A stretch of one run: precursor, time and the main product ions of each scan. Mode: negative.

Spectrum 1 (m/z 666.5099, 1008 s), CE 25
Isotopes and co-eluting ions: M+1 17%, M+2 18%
peak_mz=93.9299 height=19, peak_mz=149.9244 height=21, peak_mz=152.9953 height=46, peak_mz=184.0544 height=21, peak_mz=241.2164 height=100, peak_mz=288.2905 height=20, peak_mz=377.2099 height=50, peak_mz=580.9276 height=41, peak_mz=581.0059 height=32

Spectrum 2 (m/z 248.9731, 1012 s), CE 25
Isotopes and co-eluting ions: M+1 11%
peak_mz=112.9843 height=4, peak_mz=248.9731 height=100

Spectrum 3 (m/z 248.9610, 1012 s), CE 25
peak_mz=112.9844 height=100

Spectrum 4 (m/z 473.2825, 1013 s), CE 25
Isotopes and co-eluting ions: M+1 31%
peak_mz=75.1557 height=6, peak_mz=79.6734 height=6, peak_mz=97.4749 height=8, peak_mz=196.1617 height=8, peak_mz=199.6052 height=7, peak_mz=285.3510 height=7, peak_mz=473.2816 height=100

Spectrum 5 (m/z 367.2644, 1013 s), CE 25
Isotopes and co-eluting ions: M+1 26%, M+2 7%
peak_mz=94.9233 height=16, peak_mz=104.9521 height=9, peak_mz=116.9372 height=8, peak_mz=187.9408 height=13, peak_mz=231.9314 height=12, peak_mz=367.2649 height=100

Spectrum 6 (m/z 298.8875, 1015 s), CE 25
peak_mz=94.9237 height=100, peak_mz=102.9547 height=24, peak_mz=104.9520 height=33, peak_mz=113.0573 height=7, peak_mz=252.9969 height=8

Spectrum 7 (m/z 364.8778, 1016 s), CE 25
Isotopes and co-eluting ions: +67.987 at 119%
peak_mz=92.9266 height=100, peak_mz=92.9320 height=18, peak_mz=102.9552 height=58, peak_mz=160.9146 height=17, peak_mz=200.1897 height=11, peak_mz=228.9028 height=34, peak_mz=243.7825 height=14

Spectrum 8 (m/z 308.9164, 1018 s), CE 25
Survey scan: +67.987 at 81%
peak_mz=104.9527 height=100, peak_mz=112.9841 height=13

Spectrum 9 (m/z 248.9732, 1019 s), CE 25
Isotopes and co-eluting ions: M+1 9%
peak_mz=112.9843 height=3, peak_mz=248.9731 height=100

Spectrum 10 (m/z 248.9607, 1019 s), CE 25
peak_mz=112.9843 height=100

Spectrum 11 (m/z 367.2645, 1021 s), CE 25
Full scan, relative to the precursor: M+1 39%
peak_mz=94.9230 height=30, peak_mz=102.9549 height=9, peak_mz=187.9421 height=10, peak_mz=197.8390 height=7, peak_mz=231.9307 height=9, peak_mz=268.2566 height=7, peak_mz=367.2634 height=100

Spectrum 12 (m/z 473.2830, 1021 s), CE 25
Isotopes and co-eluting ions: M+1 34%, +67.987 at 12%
peak_mz=81.5390 height=5, peak_mz=97.4753 height=12, peak_mz=97.4814 height=12, peak_mz=130.2746 height=5, peak_mz=147.8157 height=5, peak_mz=193.8837 height=5, peak_mz=202.7251 height=5, peak_mz=473.2830 height=100

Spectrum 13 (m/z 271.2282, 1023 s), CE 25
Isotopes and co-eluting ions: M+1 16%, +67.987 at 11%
peak_mz=225.0003 height=10, peak_mz=271.2275 height=100

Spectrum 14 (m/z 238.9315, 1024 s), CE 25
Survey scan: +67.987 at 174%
peak_mz=102.9555 height=100, peak_mz=112.9845 height=9, peak_mz=133.8381 height=3, peak_mz=195.1384 height=10, peak_mz=204.7893 height=3

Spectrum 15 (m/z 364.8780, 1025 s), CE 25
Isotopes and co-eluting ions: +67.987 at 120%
peak_mz=92.9266 height=100, peak_mz=102.9555 height=68, peak_mz=228.9027 height=23, peak_mz=288.2762 height=13, peak_mz=339.7820 height=16

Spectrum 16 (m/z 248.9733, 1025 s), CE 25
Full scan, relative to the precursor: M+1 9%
peak_mz=112.9844 height=4, peak_mz=248.9731 height=100

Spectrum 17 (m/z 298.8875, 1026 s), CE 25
peak_mz=94.9236 height=100, peak_mz=102.9551 height=30, peak_mz=104.9526 height=21, peak_mz=150.0515 height=9, peak_mz=187.8515 height=9

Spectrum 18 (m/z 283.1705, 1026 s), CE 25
peak_mz=163.1125 height=14, peak_mz=229.9813 height=11, peak_mz=283.1676 height=100

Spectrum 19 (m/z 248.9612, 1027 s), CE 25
peak_mz=112.9844 height=100

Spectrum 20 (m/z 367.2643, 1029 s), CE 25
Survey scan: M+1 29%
peak_mz=94.9229 height=32, peak_mz=102.9551 height=14, peak_mz=137.0388 height=8, peak_mz=187.9411 height=20, peak_mz=225.8515 height=9, peak_mz=231.9324 height=18, peak_mz=367.2647 height=100

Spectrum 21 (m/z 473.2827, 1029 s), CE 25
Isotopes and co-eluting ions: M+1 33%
peak_mz=97.4754 height=8, peak_mz=107.7646 height=6, peak_mz=158.6988 height=5, peak_mz=160.2885 height=6, peak_mz=161.8528 height=6, peak_mz=307.8602 height=7, peak_mz=473.2822 height=100

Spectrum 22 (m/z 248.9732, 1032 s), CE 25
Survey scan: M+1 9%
peak_mz=112.9844 height=3, peak_mz=248.9732 height=100

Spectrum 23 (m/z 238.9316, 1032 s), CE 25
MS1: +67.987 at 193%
peak_mz=102.9556 height=100, peak_mz=112.9839 height=9, peak_mz=195.1381 height=7

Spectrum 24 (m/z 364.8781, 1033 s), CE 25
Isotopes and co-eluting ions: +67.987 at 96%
peak_mz=92.9267 height=100, peak_mz=102.9556 height=66, peak_mz=194.1945 height=15, peak_mz=228.9030 height=32, peak_mz=351.8828 height=13

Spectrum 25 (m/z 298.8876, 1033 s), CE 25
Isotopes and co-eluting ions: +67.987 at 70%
peak_mz=79.9303 height=7, peak_mz=94.9237 height=100, peak_mz=102.9552 height=18, peak_mz=104.9528 height=37, peak_mz=118.0824 height=7, peak_mz=140.0716 height=7, peak_mz=169.0858 height=6, peak_mz=249.7969 height=9

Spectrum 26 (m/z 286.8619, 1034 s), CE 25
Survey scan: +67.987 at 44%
peak_mz=92.9267 height=100, peak_mz=102.9550 height=14, peak_mz=150.8860 height=6, peak_mz=279.1092 height=7

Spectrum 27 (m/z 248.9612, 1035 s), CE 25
peak_mz=112.9844 height=100

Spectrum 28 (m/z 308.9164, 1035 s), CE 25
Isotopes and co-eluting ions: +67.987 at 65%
peak_mz=104.9526 height=100, peak_mz=112.9844 height=21, peak_mz=127.9650 height=7, peak_mz=220.8535 height=24, peak_mz=267.8189 height=8, peak_mz=289.9224 height=7

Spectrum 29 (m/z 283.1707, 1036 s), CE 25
peak_mz=107.0487 height=22, peak_mz=135.0998 height=9, peak_mz=163.1121 height=21, peak_mz=207.8795 height=12, peak_mz=216.8387 height=9, peak_mz=283.1678 height=100

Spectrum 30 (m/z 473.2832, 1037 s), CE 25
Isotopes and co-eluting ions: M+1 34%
peak_mz=97.4766 height=14, peak_mz=97.4825 height=7, peak_mz=98.7026 height=6, peak_mz=108.6485 height=6, peak_mz=119.0325 height=5, peak_mz=142.4195 height=5, peak_mz=216.7268 height=5, peak_mz=262.0389 height=5, peak_mz=473.2833 height=100

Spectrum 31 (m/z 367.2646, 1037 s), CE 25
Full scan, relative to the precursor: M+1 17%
peak_mz=94.9232 height=22, peak_mz=102.9551 height=9, peak_mz=231.9320 height=13, peak_mz=367.2643 height=100

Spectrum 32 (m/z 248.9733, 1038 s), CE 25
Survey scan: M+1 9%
peak_mz=112.9843 height=3, peak_mz=248.9731 height=100

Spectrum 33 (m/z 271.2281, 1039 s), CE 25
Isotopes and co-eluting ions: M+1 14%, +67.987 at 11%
peak_mz=94.9232 height=14, peak_mz=271.2274 height=100

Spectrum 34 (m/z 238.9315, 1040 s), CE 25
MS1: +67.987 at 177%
peak_mz=102.9554 height=100, peak_mz=112.9841 height=8, peak_mz=123.1116 height=3, peak_mz=195.1384 height=10

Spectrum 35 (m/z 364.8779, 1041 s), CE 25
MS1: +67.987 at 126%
peak_mz=92.9266 height=100, peak_mz=102.9555 height=64, peak_mz=170.9444 height=13, peak_mz=228.9036 height=24

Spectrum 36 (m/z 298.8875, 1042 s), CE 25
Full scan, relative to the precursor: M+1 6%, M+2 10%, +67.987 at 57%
peak_mz=85.9103 height=7, peak_mz=94.9237 height=100, peak_mz=102.9550 height=32, peak_mz=104.9519 height=23, peak_mz=240.7381 height=8, peak_mz=243.9725 height=8, peak_mz=252.9953 height=11

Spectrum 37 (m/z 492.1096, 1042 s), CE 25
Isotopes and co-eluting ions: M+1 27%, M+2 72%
peak_mz=112.9659 height=13, peak_mz=220.8525 height=24, peak_mz=377.4612 height=13, peak_mz=456.1300 height=100, peak_mz=492.1111 height=23

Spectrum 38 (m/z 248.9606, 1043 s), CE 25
peak_mz=112.9843 height=100

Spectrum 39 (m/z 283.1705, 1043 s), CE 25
peak_mz=80.0224 height=10, peak_mz=107.0484 height=13, peak_mz=163.1123 height=25, peak_mz=283.1679 height=100

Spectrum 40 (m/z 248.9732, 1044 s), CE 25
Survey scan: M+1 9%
peak_mz=112.9844 height=3, peak_mz=248.9731 height=100

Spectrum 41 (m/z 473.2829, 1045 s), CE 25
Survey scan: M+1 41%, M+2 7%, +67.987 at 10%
peak_mz=77.6879 height=6, peak_mz=84.9817 height=5, peak_mz=97.4778 height=6, peak_mz=105.8382 height=4, peak_mz=107.6828 height=5, peak_mz=116.1853 height=4, peak_mz=125.0926 height=4, peak_mz=473.2831 height=100

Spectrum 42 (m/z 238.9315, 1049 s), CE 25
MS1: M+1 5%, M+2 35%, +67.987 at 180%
peak_mz=102.9555 height=100, peak_mz=112.9839 height=6, peak_mz=195.1388 height=7

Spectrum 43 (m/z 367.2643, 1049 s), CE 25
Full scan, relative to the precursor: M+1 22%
peak_mz=94.9231 height=35, peak_mz=104.9525 height=16, peak_mz=116.9471 height=13, peak_mz=175.0591 height=9, peak_mz=318.0977 height=10, peak_mz=367.2633 height=100

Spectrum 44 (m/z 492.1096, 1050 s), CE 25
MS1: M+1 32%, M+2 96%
peak_mz=89.0413 height=9, peak_mz=134.1515 height=8, peak_mz=213.8450 height=9, peak_mz=220.8529 height=29, peak_mz=440.5324 height=10, peak_mz=456.1317 height=100, peak_mz=492.1111 height=21

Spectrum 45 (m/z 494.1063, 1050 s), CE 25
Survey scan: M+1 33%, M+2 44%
peak_mz=96.9973 height=25, peak_mz=140.1176 height=30, peak_mz=156.9731 height=26, peak_mz=222.8499 height=48, peak_mz=456.1296 height=59, peak_mz=458.1290 height=100, peak_mz=494.1073 height=48

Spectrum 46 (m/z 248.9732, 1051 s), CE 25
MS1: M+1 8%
peak_mz=112.9844 height=3, peak_mz=248.9731 height=100

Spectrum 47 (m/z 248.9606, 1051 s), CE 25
peak_mz=112.9843 height=100

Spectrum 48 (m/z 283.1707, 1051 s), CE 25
peak_mz=107.0488 height=21, peak_mz=163.1121 height=29, peak_mz=244.1566 height=13, peak_mz=261.9379 height=11, peak_mz=283.1668 height=100

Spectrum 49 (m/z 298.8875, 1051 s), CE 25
peak_mz=94.9237 height=100, peak_mz=102.9551 height=28, peak_mz=104.9520 height=23, peak_mz=114.9016 height=7, peak_mz=168.1864 height=7, peak_mz=252.9958 height=8

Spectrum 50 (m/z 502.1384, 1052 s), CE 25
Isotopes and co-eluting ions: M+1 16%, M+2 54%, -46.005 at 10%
peak_mz=90.4220 height=19, peak_mz=97.4758 height=41, peak_mz=97.4815 height=35, peak_mz=120.1789 height=24, peak_mz=134.6151 height=15, peak_mz=220.8528 height=27, peak_mz=245.5039 height=19, peak_mz=456.1330 height=100

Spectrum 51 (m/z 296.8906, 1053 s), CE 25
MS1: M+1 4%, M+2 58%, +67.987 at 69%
peak_mz=92.9266 height=100, peak_mz=102.9555 height=59, peak_mz=113.3187 height=7, peak_mz=145.6612 height=6

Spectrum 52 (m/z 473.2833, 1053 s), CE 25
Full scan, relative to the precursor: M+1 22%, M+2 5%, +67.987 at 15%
peak_mz=145.0412 height=4, peak_mz=164.8962 height=5, peak_mz=281.1157 height=5, peak_mz=415.4620 height=5, peak_mz=442.4333 height=5, peak_mz=473.2829 height=100

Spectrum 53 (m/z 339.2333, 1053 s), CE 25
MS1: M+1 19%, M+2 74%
peak_mz=89.0023 height=11, peak_mz=163.1124 height=16, peak_mz=275.3151 height=11, peak_mz=339.2336 height=100

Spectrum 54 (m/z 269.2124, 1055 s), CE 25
peak_mz=92.9260 height=19, peak_mz=94.9231 height=12, peak_mz=96.1316 height=5, peak_mz=98.8714 height=5, peak_mz=107.0488 height=9, peak_mz=149.0965 height=15, peak_mz=152.8829 height=11, peak_mz=222.8409 height=7, peak_mz=269.2119 height=100

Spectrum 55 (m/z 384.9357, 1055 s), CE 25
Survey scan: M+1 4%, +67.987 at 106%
peak_mz=94.7766 height=3, peak_mz=97.4764 height=9, peak_mz=97.4817 height=4, peak_mz=112.9844 height=100, peak_mz=121.7935 height=4, peak_mz=180.9724 height=12, peak_mz=196.4445 height=3, peak_mz=252.2099 height=4, peak_mz=321.5808 height=3

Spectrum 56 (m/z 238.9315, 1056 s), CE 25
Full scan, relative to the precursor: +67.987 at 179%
peak_mz=75.0960 height=3, peak_mz=102.9555 height=100, peak_mz=112.9839 height=7, peak_mz=195.1388 height=4

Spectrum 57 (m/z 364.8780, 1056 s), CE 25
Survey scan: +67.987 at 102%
peak_mz=92.9267 height=100, peak_mz=102.9555 height=64, peak_mz=102.9615 height=10, peak_mz=112.0795 height=13, peak_mz=121.0546 height=12, peak_mz=210.8316 height=12, peak_mz=228.1793 height=13, peak_mz=228.9028 height=28, peak_mz=313.2782 height=12

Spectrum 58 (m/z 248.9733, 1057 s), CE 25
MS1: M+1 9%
peak_mz=112.9844 height=3, peak_mz=248.9732 height=100

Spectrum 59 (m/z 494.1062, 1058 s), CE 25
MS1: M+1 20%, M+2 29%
peak_mz=75.9853 height=14, peak_mz=222.8509 height=32, peak_mz=456.1331 height=30, peak_mz=458.1295 height=100, peak_mz=494.1052 height=61

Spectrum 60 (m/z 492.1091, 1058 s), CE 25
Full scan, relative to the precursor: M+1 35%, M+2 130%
peak_mz=150.0880 height=7, peak_mz=220.8522 height=22, peak_mz=226.8480 height=8, peak_mz=426.4796 height=10, peak_mz=456.1310 height=100, peak_mz=492.1079 height=25

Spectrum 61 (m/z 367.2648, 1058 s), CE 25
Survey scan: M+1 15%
peak_mz=81.9115 height=8, peak_mz=94.9230 height=33, peak_mz=102.9553 height=15, peak_mz=104.9526 height=13, peak_mz=115.8463 height=9, peak_mz=143.8874 height=10, peak_mz=205.1587 height=11, peak_mz=230.8998 height=10, peak_mz=231.9324 height=9, peak_mz=367.2635 height=100

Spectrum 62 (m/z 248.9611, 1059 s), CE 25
peak_mz=112.9844 height=100

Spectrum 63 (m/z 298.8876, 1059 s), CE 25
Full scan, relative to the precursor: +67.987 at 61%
peak_mz=94.9237 height=100, peak_mz=102.9551 height=33, peak_mz=104.9522 height=26, peak_mz=115.8618 height=8

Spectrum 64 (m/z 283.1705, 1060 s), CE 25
peak_mz=104.1115 height=9, peak_mz=107.0491 height=16, peak_mz=163.1121 height=27, peak_mz=265.1817 height=12, peak_mz=283.1677 height=100

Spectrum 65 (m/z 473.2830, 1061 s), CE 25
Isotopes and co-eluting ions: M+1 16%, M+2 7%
peak_mz=81.9624 height=5, peak_mz=219.7691 height=5, peak_mz=245.1662 height=5, peak_mz=262.1241 height=5, peak_mz=473.2825 height=100

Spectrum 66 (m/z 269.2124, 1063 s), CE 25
peak_mz=92.9260 height=19, peak_mz=94.9235 height=12, peak_mz=107.0485 height=13, peak_mz=149.0964 height=7, peak_mz=152.8830 height=6, peak_mz=234.7647 height=7, peak_mz=269.2120 height=100

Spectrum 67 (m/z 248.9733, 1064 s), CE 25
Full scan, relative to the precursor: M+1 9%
peak_mz=112.9844 height=3, peak_mz=248.9731 height=100

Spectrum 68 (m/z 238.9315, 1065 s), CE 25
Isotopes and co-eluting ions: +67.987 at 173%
peak_mz=102.9555 height=100, peak_mz=112.9842 height=6, peak_mz=195.1387 height=11

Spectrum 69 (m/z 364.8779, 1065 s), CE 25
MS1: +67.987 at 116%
peak_mz=92.9265 height=100, peak_mz=102.9555 height=84, peak_mz=109.4366 height=13, peak_mz=114.2099 height=14, peak_mz=140.2367 height=14, peak_mz=228.9023 height=30

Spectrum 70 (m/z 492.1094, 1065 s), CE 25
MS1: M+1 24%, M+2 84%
peak_mz=77.8812 height=7, peak_mz=220.8526 height=19, peak_mz=233.8301 height=6, peak_mz=310.9344 height=7, peak_mz=456.1333 height=100, peak_mz=472.5659 height=7, peak_mz=492.1086 height=23

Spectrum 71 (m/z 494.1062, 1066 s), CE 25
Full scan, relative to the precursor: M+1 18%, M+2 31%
peak_mz=94.8681 height=11, peak_mz=204.0620 height=10, peak_mz=213.7827 height=10, peak_mz=220.8528 height=20, peak_mz=222.8503 height=28, peak_mz=395.8340 height=11, peak_mz=456.1325 height=47, peak_mz=458.1278 height=100, peak_mz=468.8122 height=13, peak_mz=494.1057 height=42

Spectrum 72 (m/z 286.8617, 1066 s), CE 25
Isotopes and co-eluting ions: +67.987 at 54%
peak_mz=92.9266 height=100, peak_mz=97.4808 height=17, peak_mz=102.9555 height=12, peak_mz=158.3598 height=5

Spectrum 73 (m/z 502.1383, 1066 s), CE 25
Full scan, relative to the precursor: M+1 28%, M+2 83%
peak_mz=108.8658 height=17, peak_mz=143.0062 height=14, peak_mz=220.8530 height=39, peak_mz=365.1617 height=15, peak_mz=386.8791 height=16, peak_mz=456.1300 height=100

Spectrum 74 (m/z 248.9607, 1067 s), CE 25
peak_mz=112.9844 height=100

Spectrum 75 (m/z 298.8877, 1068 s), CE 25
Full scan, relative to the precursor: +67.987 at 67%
peak_mz=81.0193 height=8, peak_mz=85.8832 height=7, peak_mz=94.9237 height=100, peak_mz=102.9549 height=25, peak_mz=104.9525 height=33, peak_mz=236.0521 height=7, peak_mz=263.3071 height=9

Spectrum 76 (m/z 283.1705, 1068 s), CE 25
peak_mz=88.1078 height=9, peak_mz=93.0458 height=9, peak_mz=146.9810 height=9, peak_mz=163.0768 height=11, peak_mz=163.1124 height=30, peak_mz=190.9332 height=9, peak_mz=234.1966 height=9, peak_mz=274.2306 height=10, peak_mz=283.1668 height=100

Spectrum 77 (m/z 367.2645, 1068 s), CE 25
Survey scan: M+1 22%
peak_mz=94.9231 height=32, peak_mz=102.9553 height=10, peak_mz=104.9524 height=14, peak_mz=141.9937 height=7, peak_mz=165.8021 height=7, peak_mz=166.9481 height=9, peak_mz=187.9415 height=15, peak_mz=230.9003 height=12, peak_mz=231.9315 height=15, peak_mz=367.2643 height=100

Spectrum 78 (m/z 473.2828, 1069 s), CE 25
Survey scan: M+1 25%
peak_mz=109.0814 height=5, peak_mz=179.1670 height=6, peak_mz=186.1740 height=6, peak_mz=261.8098 height=5, peak_mz=465.1616 height=6, peak_mz=473.2824 height=100

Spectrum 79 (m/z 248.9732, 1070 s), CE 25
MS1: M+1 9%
peak_mz=112.9843 height=3, peak_mz=248.9731 height=100

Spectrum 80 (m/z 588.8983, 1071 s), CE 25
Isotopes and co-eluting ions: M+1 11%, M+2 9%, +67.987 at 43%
peak_mz=83.0111 height=31, peak_mz=112.9838 height=89, peak_mz=122.0224 height=32, peak_mz=248.9602 height=100, peak_mz=259.9969 height=34

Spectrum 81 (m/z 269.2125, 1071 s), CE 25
peak_mz=75.9205 height=6, peak_mz=92.9260 height=21, peak_mz=94.9232 height=14, peak_mz=107.0487 height=12, peak_mz=129.9796 height=6, peak_mz=149.0962 height=7, peak_mz=202.9465 height=6, peak_mz=240.1895 height=5, peak_mz=241.9940 height=6, peak_mz=269.2120 height=100

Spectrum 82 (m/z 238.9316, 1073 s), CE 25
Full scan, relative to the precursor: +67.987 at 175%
peak_mz=78.1026 height=4, peak_mz=101.0438 height=3, peak_mz=102.9554 height=100, peak_mz=112.9842 height=6, peak_mz=195.1381 height=11, peak_mz=216.2582 height=3

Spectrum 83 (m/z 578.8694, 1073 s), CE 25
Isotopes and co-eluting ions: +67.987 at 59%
peak_mz=101.0164 height=18, peak_mz=102.9555 height=100, peak_mz=112.9844 height=22, peak_mz=234.0376 height=19, peak_mz=238.9314 height=83, peak_mz=248.9599 height=18, peak_mz=273.3036 height=19, peak_mz=299.9817 height=20, peak_mz=329.9387 height=20, peak_mz=364.7718 height=20

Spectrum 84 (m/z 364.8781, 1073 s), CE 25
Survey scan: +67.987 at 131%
peak_mz=92.9266 height=100, peak_mz=102.9556 height=55, peak_mz=170.9434 height=11, peak_mz=179.9917 height=9, peak_mz=207.8237 height=10, peak_mz=228.9024 height=15, peak_mz=253.0251 height=10

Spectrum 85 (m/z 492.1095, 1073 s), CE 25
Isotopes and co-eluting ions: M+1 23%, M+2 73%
peak_mz=77.9169 height=7, peak_mz=220.8528 height=29, peak_mz=241.0161 height=10, peak_mz=383.0992 height=12, peak_mz=456.1318 height=100, peak_mz=492.1034 height=36

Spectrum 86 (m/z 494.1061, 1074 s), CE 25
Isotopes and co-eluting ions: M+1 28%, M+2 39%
peak_mz=109.9312 height=8, peak_mz=143.1851 height=9, peak_mz=220.8533 height=14, peak_mz=222.8510 height=23, peak_mz=346.3819 height=9, peak_mz=456.1302 height=37, peak_mz=458.1288 height=100, peak_mz=494.1065 height=59

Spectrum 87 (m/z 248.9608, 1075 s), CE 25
peak_mz=112.9844 height=100

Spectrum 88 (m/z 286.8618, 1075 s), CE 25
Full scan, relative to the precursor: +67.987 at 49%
peak_mz=92.9266 height=100, peak_mz=102.9549 height=8, peak_mz=150.8850 height=6

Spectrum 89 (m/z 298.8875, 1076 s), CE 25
peak_mz=94.9237 height=100, peak_mz=102.9551 height=35, peak_mz=104.9521 height=34, peak_mz=120.8752 height=8, peak_mz=252.9952 height=11

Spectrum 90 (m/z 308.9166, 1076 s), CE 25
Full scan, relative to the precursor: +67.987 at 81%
peak_mz=104.9526 height=100, peak_mz=112.9839 height=12, peak_mz=136.9932 height=11, peak_mz=220.8525 height=21

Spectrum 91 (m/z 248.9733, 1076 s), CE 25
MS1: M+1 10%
peak_mz=112.9844 height=2, peak_mz=248.9731 height=100

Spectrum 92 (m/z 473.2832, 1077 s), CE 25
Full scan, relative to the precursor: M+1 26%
peak_mz=78.8835 height=5, peak_mz=134.9238 height=5, peak_mz=155.1248 height=4, peak_mz=325.0333 height=5, peak_mz=350.3816 height=5, peak_mz=473.2816 height=100

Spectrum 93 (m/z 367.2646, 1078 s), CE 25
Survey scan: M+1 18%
peak_mz=94.9232 height=34, peak_mz=102.9554 height=12, peak_mz=112.9842 height=11, peak_mz=230.8991 height=14, peak_mz=231.9304 height=19, peak_mz=367.2645 height=100

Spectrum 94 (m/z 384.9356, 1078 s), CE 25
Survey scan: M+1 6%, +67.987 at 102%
peak_mz=97.4803 height=10, peak_mz=112.9843 height=100, peak_mz=157.6640 height=6, peak_mz=180.9724 height=16, peak_mz=193.6647 height=4, peak_mz=215.4489 height=5, peak_mz=333.2739 height=6

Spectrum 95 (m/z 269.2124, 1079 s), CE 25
peak_mz=92.9267 height=30, peak_mz=94.9231 height=16, peak_mz=107.0481 height=7, peak_mz=120.1040 height=5, peak_mz=149.0968 height=9, peak_mz=150.8863 height=8, peak_mz=269.2122 height=100

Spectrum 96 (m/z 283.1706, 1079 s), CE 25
peak_mz=107.0488 height=15, peak_mz=163.1121 height=21, peak_mz=265.1812 height=14, peak_mz=283.1679 height=100

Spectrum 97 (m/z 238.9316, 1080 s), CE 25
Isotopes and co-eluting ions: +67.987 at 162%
peak_mz=102.9555 height=100, peak_mz=112.9837 height=12, peak_mz=154.0623 height=4, peak_mz=182.8897 height=5, peak_mz=195.1009 height=5, peak_mz=195.1385 height=11

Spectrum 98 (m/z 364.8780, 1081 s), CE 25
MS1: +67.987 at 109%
peak_mz=80.0937 height=17, peak_mz=88.8903 height=16, peak_mz=92.9267 height=100, peak_mz=102.9554 height=86, peak_mz=148.8486 height=15, peak_mz=158.0950 height=18, peak_mz=160.0098 height=16, peak_mz=172.8898 height=15, peak_mz=228.9016 height=19

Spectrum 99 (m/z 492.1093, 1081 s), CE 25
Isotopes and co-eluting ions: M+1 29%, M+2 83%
peak_mz=91.8866 height=8, peak_mz=220.8534 height=48, peak_mz=456.1333 height=100, peak_mz=492.1083 height=44

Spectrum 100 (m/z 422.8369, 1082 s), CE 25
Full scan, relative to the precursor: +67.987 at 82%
peak_mz=92.9259 height=100, peak_mz=96.5568 height=23, peak_mz=97.4769 height=29, peak_mz=129.2441 height=23, peak_mz=139.6087 height=21, peak_mz=171.1542 height=23, peak_mz=218.8736 height=40, peak_mz=247.7051 height=24, peak_mz=271.3558 height=24

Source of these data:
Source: Homo sapiens
Instrument: Thermo Q Exactive Orbitrap
Preparation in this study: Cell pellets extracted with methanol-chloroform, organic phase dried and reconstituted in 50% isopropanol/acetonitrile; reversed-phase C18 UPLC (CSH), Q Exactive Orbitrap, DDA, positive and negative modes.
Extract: methanol-chloroform lipid extraction
Strain: RCC4
Medium: DMEM with 10% fetal bovine serum
Method: negative ion mode
Genotype: STBD1 knockdown (shSTBD1)
Material: renal cancer cells
Project: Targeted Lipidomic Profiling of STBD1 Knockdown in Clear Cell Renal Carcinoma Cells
